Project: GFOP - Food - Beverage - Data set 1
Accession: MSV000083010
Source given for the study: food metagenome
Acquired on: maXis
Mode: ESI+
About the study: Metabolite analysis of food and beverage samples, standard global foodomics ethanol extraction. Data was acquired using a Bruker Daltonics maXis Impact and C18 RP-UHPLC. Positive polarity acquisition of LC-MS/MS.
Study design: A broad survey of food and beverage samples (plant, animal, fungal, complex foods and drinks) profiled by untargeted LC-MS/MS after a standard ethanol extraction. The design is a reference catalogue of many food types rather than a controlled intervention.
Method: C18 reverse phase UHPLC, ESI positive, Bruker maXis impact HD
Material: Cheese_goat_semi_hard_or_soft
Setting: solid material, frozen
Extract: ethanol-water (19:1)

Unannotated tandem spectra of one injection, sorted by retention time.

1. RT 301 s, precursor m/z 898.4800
(197.1279, 22.5)|(199.1070, 19.6)|(227.1014, 66.6)|(230.1124, 41.7)|
(263.1406, 22.7)|(296.1951, 41.2)|(331.1588, 35.8)|(340.1845, 34.2)|
(395.2635, 30.5)|(455.2622, 24.1)|(489.2343, 83.7)|(490.2391, 21.4)|
(496.3096, 18.2)|(583.3196, 79.0)|(584.3228, 30.0)|(608.3369, 17.6)|
(626.3458, 36.5)|(707.4051, 42.7)|(708.4018, 21.6)|(725.4146, 100.0)|
(726.4172, 40.5)|(809.4130, 18.1)

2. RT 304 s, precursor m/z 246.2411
(88.0747, 16.9)|(106.0864, 5.9)|(202.2099, 4.8)|(228.2309, 20.7)|
(246.2418, 100.0)

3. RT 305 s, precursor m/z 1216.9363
(231.1697, 34.6)|(441.3026, 69.5)|(730.9486, 100.0)|(731.4471, 69.9)|
(731.9518, 37.5)|(870.8185, 31.6)|(919.8391, 43.6)|(957.2029, 40.1)|
(957.5364, 64.5)|(957.8654, 43.4)|(994.8975, 32.8)|(995.2328, 47.3)|
(995.5644, 42.0)|(1094.6676, 37.7)|(1134.9468, 47.9)|(1135.2825, 77.0)|
(1135.6226, 78.0)|(1135.9523, 51.3)|(1136.2832, 32.9)|(1151.6849, 75.0)|
(1152.6846, 50.5)|(1216.9387, 40.6)

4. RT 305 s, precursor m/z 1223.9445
(211.1441, 29.7)|(354.2135, 29.0)|(441.3063, 75.4)|(730.9486, 100.0)|
(731.4512, 79.6)|(731.9497, 29.7)|(800.9854, 31.0)|(801.4891, 29.2)|
(929.5204, 40.3)|(966.5443, 36.9)|(966.8781, 58.2)|(967.2156, 46.1)|
(1004.5700, 34.7)|(1004.9066, 33.8)|(1094.6622, 35.5)|(1144.2955, 46.7)|
(1144.6259, 74.4)|(1144.9587, 72.8)|(1145.2964, 60.4)|(1151.6809, 68.3)|
(1152.6882, 55.0)|(1223.9446, 51.4)

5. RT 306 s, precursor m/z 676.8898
(84.0822, 9.8)|(86.0958, 20.3)|(110.0722, 6.8)|(129.1024, 19.3)|
(136.0744, 100.0)|(197.1268, 10.9)|(199.1777, 8.4)|(201.1246, 7.4)|
(217.1319, 11.2)|(226.1516, 10.5)|(227.1752, 11.7)|(249.1605, 41.1)|
(250.1617, 8.1)|(260.1980, 18.4)|(277.1537, 14.5)|(325.2167, 6.6)|
(334.1763, 18.8)|(340.1618, 8.6)|(340.1934, 8.4)|(371.1843, 7.5)|
(376.2132, 7.4)|(484.2679, 6.6)

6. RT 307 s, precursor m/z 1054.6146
(136.0751, 17.3)|(199.1799, 14.6)|(211.1433, 9.2)|(227.1743, 24.1)|
(258.1063, 13.9)|(292.1287, 31.4)|(390.2356, 15.9)|(405.2108, 9.0)|
(407.2639, 10.2)|(421.1701, 30.7)|(441.3056, 27.1)|(518.2958, 18.3)|
(534.2527, 14.7)|(619.3424, 10.5)|(647.3365, 50.8)|(648.3392, 18.5)|
(730.9483, 9.1)|(843.4559, 11.5)|(939.0338, 8.9)|(939.5332, 10.8)|
(956.5403, 12.2)|(1054.6141, 100.0)

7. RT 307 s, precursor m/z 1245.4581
(197.1287, 37.3)|(231.1697, 36.9)|(441.3057, 78.0)|(615.8658, 34.3)|
(730.9457, 100.0)|(731.4462, 81.6)|(731.9514, 35.3)|(843.5131, 34.8)|
(957.5395, 43.8)|(957.8784, 32.2)|(995.2254, 51.1)|(995.5635, 51.3)|
(1032.9204, 56.6)|(1033.2551, 40.7)|(1094.6631, 37.4)|(1151.6863, 80.4)|
(1152.6849, 51.2)|(1172.6486, 49.8)|(1172.9790, 65.0)|(1173.3145, 79.7)|
(1173.6459, 47.2)|(1245.4567, 48.9)

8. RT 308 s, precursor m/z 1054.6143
(136.0756, 33.7)|(169.1343, 14.0)|(199.1789, 24.9)|(227.1743, 49.0)|
(231.1685, 14.9)|(244.1293, 14.6)|(245.1127, 27.8)|(258.1082, 17.2)|
(292.1271, 52.8)|(390.2356, 20.9)|(405.2126, 11.9)|(421.1694, 38.0)|
(441.3046, 42.7)|(518.2940, 30.7)|(534.2525, 18.9)|(619.3368, 19.0)|
(647.3373, 77.3)|(648.3405, 29.2)|(731.4489, 12.6)|(827.4235, 16.2)|
(843.4609, 13.8)|(1054.6140, 100.0)

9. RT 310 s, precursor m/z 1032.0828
(86.0960, 27.7)|(120.0799, 47.8)|(136.0746, 82.8)|(169.1329, 100.0)|
(183.1485, 42.7)|(185.1635, 31.4)|(197.1279, 92.7)|(211.1438, 38.5)|
(213.1587, 37.2)|(231.1693, 29.7)|(258.1070, 42.4)|(292.1277, 50.3)|
(310.2090, 68.4)|(342.2367, 59.9)|(421.1692, 49.2)|(681.4133, 84.5)|
(681.9164, 59.3)|(921.5067, 32.4)|(921.8354, 30.2)|(922.1707, 26.9)|
(995.5928, 48.8)|(996.6032, 29.9)

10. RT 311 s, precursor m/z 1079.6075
(342.1750, 2.0)|(376.2199, 3.8)|(381.2126, 2.5)|(409.2074, 9.9)|
(473.2729, 100.0)|(474.2757, 28.0)|(475.2791, 4.5)|(480.2805, 4.1)|
(508.2736, 17.4)|(509.2762, 4.6)|(572.3389, 5.2)|(607.3395, 9.6)|
(608.3443, 3.6)

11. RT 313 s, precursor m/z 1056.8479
(86.0968, 40.4)|(136.0746, 81.3)|(169.1328, 95.8)|(185.1641, 48.7)|
(197.1274, 82.3)|(213.1587, 53.6)|(231.1691, 82.6)|(258.1075, 49.1)|
(292.1281, 53.2)|(310.2106, 88.9)|(421.1699, 53.8)|(441.3049, 87.9)|
(657.3696, 39.4)|(730.9475, 100.0)|(731.4500, 87.8)|(731.9498, 40.1)|
(744.0864, 43.8)|(921.5036, 61.8)|(921.8340, 69.8)|(922.1701, 70.8)|
(922.5071, 45.2)|(985.5486, 41.8)

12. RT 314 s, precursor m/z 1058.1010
(86.0966, 39.0)|(120.0800, 42.8)|(136.0752, 88.2)|(169.1328, 94.5)|
(185.1639, 54.2)|(197.1277, 92.5)|(213.1592, 59.7)|(231.1694, 88.7)|
(258.1071, 45.3)|(292.1283, 55.6)|(310.2112, 99.1)|(421.1696, 56.4)|
(441.3045, 83.4)|(615.8686, 38.7)|(657.3704, 37.1)|(730.9467, 100.0)|
(731.4493, 86.2)|(731.9510, 37.4)|(921.5059, 60.4)|(921.8347, 70.2)|
(922.1705, 54.2)|(985.5490, 39.9)

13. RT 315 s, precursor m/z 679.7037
(86.0966, 8.3)|(127.0858, 6.4)|(129.1021, 39.1)|(136.0747, 16.9)|
(142.0845, 7.5)|(187.1069, 100.0)|(188.1106, 13.3)|(215.1022, 12.3)|
(260.1953, 26.8)|(359.6952, 8.2)|(371.1912, 8.6)|(469.7394, 10.1)|
(470.2375, 8.8)|(483.7380, 9.3)|(604.7960, 11.2)|(605.2990, 6.6)|
(608.0046, 18.1)|(608.3401, 21.0)|(608.6724, 18.5)|(609.0074, 6.9)|
(668.8258, 11.7)|(669.3273, 7.0)

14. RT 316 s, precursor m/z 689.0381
(86.0966, 6.5)|(127.0851, 6.4)|(136.0753, 27.1)|(142.0847, 12.2)|
(187.1067, 100.0)|(188.1098, 12.0)|(215.1022, 13.8)|(271.1742, 6.7)|
(288.2037, 12.8)|(359.6940, 11.6)|(401.2852, 14.6)|(402.2067, 9.9)|
(469.7368, 13.5)|(470.2365, 13.4)|(483.7334, 10.8)|(514.3682, 15.4)|
(605.3004, 6.5)|(617.3419, 24.9)|(617.6740, 24.0)|(618.0104, 12.1)|
(642.4290, 20.0)|(643.4250, 10.2)

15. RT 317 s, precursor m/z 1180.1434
(120.0804, 68.5)|(197.1287, 41.8)|(203.1201, 65.1)|(231.1152, 100.0)|
(231.1693, 73.0)|(298.1754, 47.9)|(323.1675, 40.6)|(397.1635, 56.0)|
(441.3039, 86.9)|(657.3305, 62.5)|(657.8322, 37.9)|(719.3242, 52.6)|
(722.8535, 47.2)|(723.3541, 43.9)|(730.9489, 98.9)|(731.4481, 70.8)|
(796.3874, 58.7)|(796.8888, 43.1)|(1094.6653, 50.6)|(1095.6676, 36.8)|
(1151.6887, 98.8)|(1152.6927, 55.6)

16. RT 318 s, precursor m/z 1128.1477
(233.1640, 13.8)|(261.1585, 40.0)|(262.1613, 6.8)|(292.1280, 9.7)|
(374.2424, 37.0)|(375.2457, 8.2)|(405.2118, 9.4)|(421.1709, 13.8)|
(441.3054, 25.6)|(442.3080, 7.1)|(509.3097, 7.1)|(534.2530, 6.9)|
(537.3046, 12.5)|(665.3616, 14.2)|(666.3618, 6.7)|(794.4043, 39.6)|
(795.4074, 17.8)|(1012.5630, 7.5)|(1013.0692, 7.9)|(1094.6685, 7.9)|
(1103.6101, 7.4)|(1128.1483, 100.0)

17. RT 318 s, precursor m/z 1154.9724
(421.1691, 38.9)|(441.3060, 87.4)|(519.2620, 57.8)|(604.3129, 100.0)|
(604.8143, 59.9)|(649.3365, 31.6)|(677.8459, 82.9)|(678.3470, 64.6)|
(730.9484, 78.0)|(731.4499, 66.9)|(734.3871, 97.7)|(734.8900, 75.7)|
(790.9301, 58.2)|(791.4327, 54.3)|(798.3885, 34.3)|(1001.0111, 88.4)|
(1001.5123, 90.4)|(1002.0114, 56.2)|(1094.6681, 47.1)|(1151.6890, 79.0)|
(1152.6892, 52.7)|(1154.9722, 50.8)

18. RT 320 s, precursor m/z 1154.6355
(169.1331, 35.3)|(421.1700, 47.3)|(441.3048, 84.3)|(519.2574, 48.9)|
(604.3127, 100.0)|(604.8134, 45.6)|(677.8466, 79.7)|(678.3471, 49.2)|
(730.9494, 93.2)|(731.4499, 67.3)|(734.3878, 87.8)|(734.8856, 61.0)|
(735.3878, 39.4)|(790.9281, 65.8)|(791.4294, 60.8)|(791.9275, 39.5)|
(1001.0079, 63.1)|(1001.5115, 71.8)|(1002.0116, 49.1)|(1094.6665, 42.2)|
(1151.6892, 74.3)|(1152.6854, 48.7)

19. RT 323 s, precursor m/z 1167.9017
(197.1276, 28.8)|(201.1237, 40.8)|(296.1934, 31.9)|(300.1904, 100.0)|
(340.1599, 72.5)|(395.2653, 37.5)|(453.2432, 56.3)|(463.2522, 37.2)|
(471.3248, 42.0)|(541.2919, 46.1)|(566.3292, 33.0)|(583.3206, 34.3)|
(613.3287, 32.5)|(840.4726, 82.1)|(840.9749, 68.1)|(841.4800, 33.5)|
(872.5043, 33.9)|(935.5506, 38.1)|(970.0127, 36.5)|(1037.6044, 28.0)|
(1038.1035, 50.9)|(1075.5829, 29.4)

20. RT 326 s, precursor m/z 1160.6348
(197.1264, 16.1)|(244.1628, 21.1)|(287.1313, 10.0)|(296.1937, 19.6)|
(382.2076, 9.7)|(395.2641, 10.3)|(400.2183, 11.4)|(440.2452, 9.1)|
(499.2862, 25.5)|(523.2844, 10.3)|(541.2950, 18.2)|(566.3281, 12.7)|
(583.3221, 13.9)|(613.3303, 13.1)|(662.3433, 33.2)|(663.3508, 9.4)|
(726.8948, 100.0)|(727.3961, 81.9)|(727.8995, 37.3)|(728.3987, 19.3)|
(935.5505, 16.0)|(936.5474, 13.1)

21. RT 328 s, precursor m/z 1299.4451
(199.1057, 8.8)|(227.1033, 35.5)|(263.1417, 15.7)|(296.1970, 14.1)|
(298.1765, 9.6)|(340.1847, 31.7)|(342.1785, 11.3)|(395.2592, 11.3)|
(455.2627, 21.6)|(472.2895, 10.7)|(489.2357, 100.0)|(490.2370, 24.8)|
(491.2362, 9.9)|(541.2949, 16.4)|(583.3209, 67.0)|(584.3284, 22.7)|
(799.9148, 10.3)|(800.4064, 9.0)|(977.5778, 10.0)|(1071.5475, 27.2)|
(1072.5577, 14.5)|(1073.5587, 9.4)

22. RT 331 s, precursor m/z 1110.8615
(197.1283, 16.0)|(201.1217, 20.1)|(226.1187, 14.1)|(244.1642, 30.1)|
(296.1962, 17.3)|(298.1768, 19.8)|(300.1905, 37.9)|(340.1620, 30.3)|
(453.2470, 22.0)|(463.2524, 13.6)|(541.2956, 32.4)|(566.3289, 17.9)|
(583.3196, 14.9)|(613.3348, 14.1)|(726.8939, 100.0)|(727.3980, 95.4)|
(727.8961, 46.3)|(728.3970, 22.5)|(870.4716, 15.4)|(935.5532, 18.5)|
(970.5109, 14.7)|(1075.5808, 21.0)

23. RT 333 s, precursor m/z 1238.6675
(217.1307, 10.7)|(227.1010, 37.9)|(263.1403, 16.6)|(296.1957, 11.6)|
(312.1883, 13.4)|(340.1834, 30.5)|(342.1801, 11.0)|(440.2500, 14.3)|
(455.2598, 21.3)|(472.2888, 18.0)|(489.2363, 100.0)|(490.2409, 20.9)|
(541.2950, 20.0)|(566.3289, 16.1)|(583.3230, 68.8)|(584.3318, 20.7)|
(585.3268, 10.5)|(809.4157, 11.1)|(922.4943, 11.2)|(935.5475, 10.5)|
(1071.5496, 27.0)|(1072.5538, 18.1)

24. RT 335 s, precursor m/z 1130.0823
(120.0821, 18.4)|(197.1286, 22.6)|(199.1077, 23.9)|(200.1026, 59.6)|
(227.1012, 46.6)|(271.1395, 28.5)|(296.1925, 25.3)|(340.1834, 28.5)|
(453.2448, 20.9)|(455.2596, 19.2)|(486.2299, 18.6)|(489.2340, 100.0)|
(490.2423, 22.5)|(583.3208, 43.3)|(599.3086, 26.4)|(613.3345, 18.4)|
(681.3611, 18.4)|(698.3798, 35.6)|(699.3793, 23.0)|(861.4445, 39.3)|
(1071.5560, 23.9)|(1093.5259, 18.8)

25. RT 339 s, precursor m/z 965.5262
(150.0577, 22.9)|(211.1422, 22.5)|(226.1169, 20.9)|(227.1021, 70.2)|
(263.1389, 58.8)|(340.1656, 55.2)|(340.1815, 57.3)|(342.1811, 29.6)|
(346.1771, 20.5)|(453.2405, 29.9)|(455.2625, 24.8)|(489.2356, 100.0)|
(490.2425, 22.8)|(541.2938, 32.6)|(566.3253, 29.5)|(583.3190, 87.4)|
(584.3248, 34.9)|(613.3286, 27.9)|(809.4122, 24.6)|(875.4603, 34.8)|
(876.4683, 19.7)|(935.5550, 32.3)

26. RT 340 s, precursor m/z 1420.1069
(227.1015, 22.8)|(263.1390, 13.6)|(340.1840, 31.6)|(382.2090, 9.9)|
(395.2585, 9.2)|(400.2186, 10.7)|(455.2599, 13.2)|(489.2359, 100.0)|
(490.2389, 19.0)|(499.2833, 16.0)|(541.2980, 16.2)|(566.3305, 11.3)|
(583.3215, 57.4)|(584.3231, 19.5)|(617.2966, 19.5)|(662.3438, 23.7)|
(682.3913, 10.4)|(935.5479, 15.1)|(1071.5518, 42.4)|(1072.5442, 33.8)|
(1073.5515, 11.5)|(1274.6664, 9.7)

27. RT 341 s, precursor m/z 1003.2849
(86.0964, 35.4)|(136.0741, 78.5)|(169.1335, 33.3)|(185.1643, 43.9)|
(197.1271, 31.8)|(199.1058, 30.9)|(213.1586, 84.5)|(226.1155, 40.6)|
(227.1024, 79.9)|(263.1404, 42.3)|(281.1228, 41.7)|(296.1940, 35.8)|
(299.1320, 35.1)|(340.1651, 70.4)|(453.2436, 49.3)|(489.2341, 100.0)|
(490.2395, 35.6)|(566.3289, 34.7)|(583.3199, 73.0)|(613.3282, 41.2)|
(870.4594, 34.5)|(988.5458, 48.8)

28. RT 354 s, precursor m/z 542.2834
(186.0908, 13.8)|(214.0855, 18.2)|(232.0962, 41.6)|(233.0976, 8.6)|
(270.1115, 100.0)|(271.1175, 23.1)|(283.1832, 5.4)|(298.1055, 90.1)|
(299.1107, 18.1)|(299.1741, 27.6)|(327.1685, 59.7)|(328.1739, 9.1)|
(383.1943, 15.0)|(411.1923, 21.0)|(412.1949, 7.2)|(542.2829, 12.2)

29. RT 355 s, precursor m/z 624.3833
(475.9911, 2.4)|(477.9868, 4.4)|(540.0037, 10.5)|(558.0141, 3.7)|
(622.0258, 100.0)

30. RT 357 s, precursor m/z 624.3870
(475.9916, 2.1)|(477.9875, 4.0)|(540.0035, 10.6)|(558.0152, 3.6)|
(622.0264, 100.0)
